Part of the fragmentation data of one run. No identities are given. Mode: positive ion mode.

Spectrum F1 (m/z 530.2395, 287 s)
- 182.097	5
- 183.102	23
- 184.087	9
- 197.120	9
- 199.097	7
- 211.097	8
- 224.106	10
- 225.113	100
- 226.117	16
- 237.112	4
- 238.116	3
- 241.107	18
- 242.112	3
- 252.104	3
- 270.113	4
- 272.127	3

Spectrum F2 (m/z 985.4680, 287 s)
- 183.103	3
- 196.111	8
- 197.118	100
- 198.121	17
- 210.091	11
- 211.097	80
- 212.100	8
- 225.114	3
- 482.217	15
- 483.221	5
- 488.296	4
- 499.226	3
- 500.228	23
- 501.229	9
- 522.206	3

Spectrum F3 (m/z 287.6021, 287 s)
- 105.071	5
- 119.087	3
- 123.113	4
- 155.037	4
- 165.056	5
- 181.088	4
- 182.094	6
- 183.102	19
- 184.086	7
- 184.108	6
- 189.160	3
- 196.114	4
- 197.119	9
- 202.022	4
- 210.091	17
- 211.097	100
- 211.133	10
- 212.099	17
- 216.060	3
- 227.996	5
- 233.148	4
- 238.042	16
- 247.022	5
- 257.055	4
- 264.013	6
- 266.125	4
- 282.030	28
- 285.059	3

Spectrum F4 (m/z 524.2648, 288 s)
- 220.110	11
- 234.128	12
- 235.134	100
- 236.140	33
- 237.143	4
- 524.265	50

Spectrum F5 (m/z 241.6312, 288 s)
- 85.049	4
- 98.056	28
- 99.059	6
- 106.070	5
- 107.060	4
- 116.050	5
- 131.082	4
- 155.073	7
- 156.078	3
- 161.046	3
- 166.075	9
- 167.089	5
- 168.080	3
- 168.093	4
- 172.036	6
- 182.094	15
- 183.105	23
- 184.107	4
- 185.043	3
- 194.097	4
- 195.103	7
- 196.112	16
- 197.118	100
- 198.121	13
- 210.125	5
- 211.134	18
- 212.136	7
- 214.122	3

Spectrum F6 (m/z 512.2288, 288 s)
- 183.102	23
- 184.087	6
- 224.107	11
- 225.113	100
- 226.116	11

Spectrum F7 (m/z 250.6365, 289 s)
- 98.055	28
- 99.060	3
- 106.070	16
- 144.044	3
- 163.061	3
- 166.076	4
- 172.038	5
- 183.103	3
- 196.112	15
- 197.118	100
- 198.122	15
- 210.126	5
- 211.134	27
- 212.137	6
- 214.120	4

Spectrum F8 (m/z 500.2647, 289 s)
- 196.112	7
- 197.118	23
- 198.121	3
- 210.127	15
- 211.098	3
- 211.134	100
- 212.137	21
- 500.264	9

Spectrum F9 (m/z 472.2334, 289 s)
- 182.096	11
- 183.102	100
- 184.105	13

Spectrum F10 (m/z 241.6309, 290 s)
- 98.052	14
- 99.060	5
- 106.069	4
- 144.043	4
- 144.077	5
- 146.067	6
- 154.068	5
- 157.095	5
- 159.069	5
- 161.137	5
- 172.050	7
- 172.088	8
- 172.121	4
- 173.081	4
- 182.091	7
- 183.103	12
- 184.074	5
- 195.105	8
- 196.112	18
- 197.117	100
- 198.090	6
- 198.115	9
- 199.112	9
- 209.123	5
- 211.131	13
- 212.140	10
- 214.086	4
- 214.121	8

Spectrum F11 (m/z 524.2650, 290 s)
- 220.110	10
- 234.127	12
- 235.134	100
- 236.139	29
- 237.145	3
- 524.265	48

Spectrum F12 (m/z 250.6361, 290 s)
- 98.055	20
- 99.060	6
- 106.071	11
- 163.062	4
- 166.075	7
- 167.085	4
- 172.038	7
- 181.087	3
- 182.095	4
- 183.101	10
- 196.111	15
- 197.118	100
- 198.122	15
- 210.127	5
- 211.134	23
- 214.119	3

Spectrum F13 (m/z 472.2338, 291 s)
- 182.096	12
- 183.102	100
- 184.105	15

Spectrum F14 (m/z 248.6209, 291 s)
- 91.051	5
- 98.056	15
- 106.069	4
- 116.054	3
- 156.089	6
- 163.061	5
- 166.076	9
- 167.082	4
- 182.093	6
- 183.102	16
- 195.104	5
- 196.116	7
- 197.119	100
- 198.123	13
- 211.133	25
- 212.146	4
- 214.120	4
- 215.127	3
- 218.078	4

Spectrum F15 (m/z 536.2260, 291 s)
- 107.048	2
- 156.077	2
- 159.111	2
- 183.104	18
- 184.103	5
- 197.119	14
- 211.133	8
- 212.137	4
- 225.114	18
- 226.116	5
- 229.090	9
- 232.108	5
- 233.119	6
- 234.127	9
- 235.133	20
- 236.139	7
- 237.151	3
- 245.051	2
- 248.108	3
- 249.113	9
- 249.149	5
- 262.051	2
- 263.059	22
- 265.057	2
- 374.058	2
- 398.195	3
- 465.249	3
- 536.226	100

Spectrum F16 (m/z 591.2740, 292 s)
- 183.102	7
- 197.118	5
- 210.126	16
- 211.134	100
- 212.136	10
- 225.112	11
- 235.131	4
- 304.155	10
- 306.172	3

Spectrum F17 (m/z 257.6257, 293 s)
- 106.061	4
- 116.060	5
- 130.061	4
- 131.089	5
- 135.069	4
- 141.068	4
- 145.054	4
- 146.057	5
- 147.047	5
- 156.092	14
- 163.061	6
- 166.081	6
- 167.075	4
- 168.072	4
- 169.087	8
- 170.094	5
- 172.042	9
- 182.096	15
- 183.103	100
- 184.085	24
- 184.106	27
- 185.099	4
- 188.035	4
- 197.122	7
- 224.106	7
- 225.042	4
- 225.112	39
- 226.119	8

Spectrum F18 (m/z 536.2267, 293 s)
- 132.100	7
- 182.096	11
- 183.103	44
- 184.110	10
- 197.121	15
- 211.101	7
- 211.133	5
- 225.111	24
- 226.115	14
- 229.091	8
- 230.089	5
- 233.117	11
- 234.128	11
- 235.131	26
- 236.140	10
- 249.113	12
- 249.150	7
- 262.049	6
- 263.060	71
- 264.057	5
- 445.221	6
- 447.246	6
- 463.226	6
- 465.249	8
- 481.246	12
- 499.263	6
- 534.319	18
- 536.226	100

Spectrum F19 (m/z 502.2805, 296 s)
- 183.102	9
- 184.089	4
- 196.111	13
- 197.118	100
- 198.121	17
- 210.092	4
- 210.128	6
- 211.098	66
- 211.134	82
- 212.101	19
- 212.138	15
- 234.124	4
- 487.257	4
- 502.280	50

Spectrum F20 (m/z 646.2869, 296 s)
- 183.100	3
- 196.111	10
- 197.118	100
- 198.122	13
- 211.133	5
- 470.252	18
- 471.262	6

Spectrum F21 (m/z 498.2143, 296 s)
- 183.102	10
- 184.086	5
- 197.118	5
- 210.091	10
- 211.097	100
- 211.134	16
- 212.100	14

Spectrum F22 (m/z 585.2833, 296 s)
- 182.097	10
- 183.102	100
- 184.105	16
- 312.144	22
- 313.148	4
- 568.256	3

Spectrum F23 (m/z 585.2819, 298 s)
- 182.098	11
- 183.103	100
- 184.106	15
- 211.098	7
- 312.145	18
- 313.149	3
- 316.121	4
- 568.251	4

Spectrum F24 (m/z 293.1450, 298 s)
- 95.052	6
- 101.041	6
- 105.070	6
- 111.067	7
- 113.963	9
- 117.073	11
- 120.046	7
- 129.069	7
- 131.975	6
- 135.116	6
- 145.103	6
- 159.117	6
- 164.069	6
- 177.131	9
- 182.097	13
- 183.102	100
- 184.100	14
- 194.101	6
- 195.103	6
- 197.118	5
- 209.082	8
- 214.069	9
- 215.078	8
- 225.114	17
- 227.092	11
- 236.140	8
- 275.125	9
- 281.088	6

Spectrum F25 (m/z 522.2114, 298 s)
- 183.101	4
- 197.119	9
- 211.099	4
- 217.064	5
- 220.110	11
- 234.128	15
- 235.134	100
- 236.139	28
- 268.131	3

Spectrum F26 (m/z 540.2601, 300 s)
- 150.058	4
- 220.110	9
- 234.127	14
- 235.134	100
- 236.140	28
- 237.144	4
- 249.149	5
- 253.143	7
- 263.059	24
- 264.062	13
- 265.056	7
- 538.275	5
- 540.260	42

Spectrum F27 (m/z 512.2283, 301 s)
- 182.096	3
- 183.102	28
- 184.086	8
- 221.119	8
- 224.107	10
- 225.113	100
- 226.117	13

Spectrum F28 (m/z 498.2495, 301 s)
- 196.112	3
- 197.118	20
- 210.128	10
- 211.134	100
- 212.137	13

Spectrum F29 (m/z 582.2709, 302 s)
- 292.133	12
- 293.139	100
- 294.143	21

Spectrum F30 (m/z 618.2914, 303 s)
- 182.095	9
- 183.103	100
- 184.105	9
- 195.102	7
- 206.096	16
- 207.102	89
- 208.107	22
- 224.106	10
- 225.113	77
- 226.116	9
- 237.111	12
- 249.113	14
- 309.135	17
- 327.150	6
- 331.953	7
- 345.155	25
- 393.971	15
- 413.977	9
- 415.973	11
- 455.988	16
- 457.980	6
- 475.992	15
- 477.989	25
- 498.249	17
- 499.254	5
- 522.251	13
- 540.007	59
- 558.017	25

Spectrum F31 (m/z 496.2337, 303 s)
- 196.112	8
- 197.118	25
- 210.127	30
- 211.134	100
- 212.137	6

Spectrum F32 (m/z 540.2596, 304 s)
- 183.102	12
- 220.110	12
- 234.127	10
- 235.134	100
- 236.139	40
- 237.145	7
- 250.120	5
- 251.129	56
- 252.132	9
- 253.142	4
- 263.060	11
- 264.062	7
- 398.197	24
- 399.202	7
- 426.192	6
- 540.258	49

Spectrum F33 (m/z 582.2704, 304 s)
- 183.101	5
- 197.120	4
- 278.117	3
- 292.134	11
- 293.139	100
- 294.143	19
- 295.145	4
- 500.203	11
- 501.208	5
- 502.217	3

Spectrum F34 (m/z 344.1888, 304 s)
- 95.085	9
- 97.027	11
- 97.102	7
- 110.065	10
- 119.089	8
- 121.096	7
- 122.098	7
- 136.114	9
- 139.021	12
- 146.062	7
- 148.068	9
- 154.160	8
- 181.090	7
- 183.100	11
- 193.057	7
- 199.151	7
- 202.122	8
- 209.085	8
- 211.147	9
- 220.109	9
- 222.187	36
- 223.167	15
- 239.146	100
- 240.156	14
- 240.194	17
- 250.063	8
- 262.180	9
- 327.314	8

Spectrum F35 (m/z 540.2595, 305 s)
- 183.102	24
- 184.106	14
- 220.111	12
- 234.128	11
- 235.134	100
- 236.140	51
- 237.145	7
- 251.128	6
- 263.059	6
- 264.063	5
- 268.132	3
- 397.191	4
- 398.196	34
- 399.200	9
- 426.191	10
- 540.259	40

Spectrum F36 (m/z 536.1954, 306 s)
- 182.096	10
- 183.102	100
- 184.105	13
- 235.134	4
- 262.054	3
- 263.059	39
- 264.062	5

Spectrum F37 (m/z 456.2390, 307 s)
- 182.096	10
- 183.102	100
- 184.106	14

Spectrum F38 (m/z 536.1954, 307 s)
- 182.096	12
- 183.102	100
- 184.106	13
- 262.053	3
- 263.059	37
- 264.062	5

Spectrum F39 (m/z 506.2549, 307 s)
- 233.119	5
- 234.126	30
- 235.129	5
- 266.116	3
- 506.254	100

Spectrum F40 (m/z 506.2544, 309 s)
- 233.119	10
- 234.126	45
- 235.129	7
- 266.116	4
- 506.254	100

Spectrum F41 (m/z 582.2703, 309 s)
- 292.133	12
- 293.139	100
- 294.143	20

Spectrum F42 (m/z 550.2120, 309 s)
- 183.102	4
- 194.097	4
- 195.102	40
- 196.110	51
- 197.114	9
- 276.069	8
- 277.075	100
- 278.079	14
- 279.072	4

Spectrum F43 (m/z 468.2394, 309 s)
- 146.059	6
- 183.104	6
- 194.096	10
- 195.103	100
- 196.107	19
- 197.117	6
- 198.090	16
- 199.097	29
- 274.142	13
- 468.237	7

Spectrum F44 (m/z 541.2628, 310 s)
- 183.103	17
- 184.107	10
- 220.110	14
- 234.127	12
- 235.134	100
- 236.140	50
- 237.145	9
- 249.150	3
- 250.124	4
- 251.129	42
- 252.133	9
- 253.145	8
- 268.132	4
- 398.197	29
- 399.200	6
- 426.190	8
- 538.276	3
- 539.280	4
- 541.260	13

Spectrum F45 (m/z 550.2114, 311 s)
- 183.102	4
- 194.094	5
- 195.103	40
- 196.110	44
- 197.114	7
- 263.170	3
- 274.157	4
- 275.162	3
- 276.067	8
- 277.075	100
- 277.119	9
- 278.077	12
- 279.074	6
- 547.285	12
- 548.283	5

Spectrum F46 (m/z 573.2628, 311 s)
- 183.103	14
- 196.109	12
- 197.118	100
- 198.122	14
- 211.134	6
- 267.158	11
- 268.162	6
- 281.140	3
- 301.129	3
- 539.286	4

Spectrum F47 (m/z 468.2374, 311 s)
- 182.097	5
- 183.101	18
- 194.096	8
- 195.103	98
- 196.108	19
- 197.118	100
- 198.120	24
- 355.270	4
- 429.228	4
- 468.239	6

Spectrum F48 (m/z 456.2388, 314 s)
- 182.096	12
- 183.102	100
- 184.105	12

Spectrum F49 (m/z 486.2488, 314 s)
- 183.103	8
- 196.111	11
- 197.118	100
- 198.122	15

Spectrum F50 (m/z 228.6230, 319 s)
- 131.071	3
- 146.060	3
- 147.044	4
- 163.061	3
- 165.070	7
- 166.076	34
- 167.080	8
- 168.080	3
- 174.055	8
- 181.087	9
- 182.096	16
- 183.102	100
- 184.107	20
- 199.074	18

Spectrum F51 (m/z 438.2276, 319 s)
- 91.057	5
- 121.037	4
- 149.014	4
- 182.094	8
- 183.102	100
- 184.105	13
- 197.118	4
- 241.059	3
- 282.029	3
- 348.088	40
- 349.087	9
- 374.065	24
- 375.075	11
- 390.044	51
- 391.042	14
- 392.040	9
- 393.054	5
- 400.319	3
- 408.053	11
- 409.055	3
- 436.085	4

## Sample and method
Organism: Mus musculus
Mass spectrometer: impact
Material: caecum tissue
Health: healthy
Method: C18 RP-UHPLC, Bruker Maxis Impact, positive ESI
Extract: methanol-water (1:1)
Study: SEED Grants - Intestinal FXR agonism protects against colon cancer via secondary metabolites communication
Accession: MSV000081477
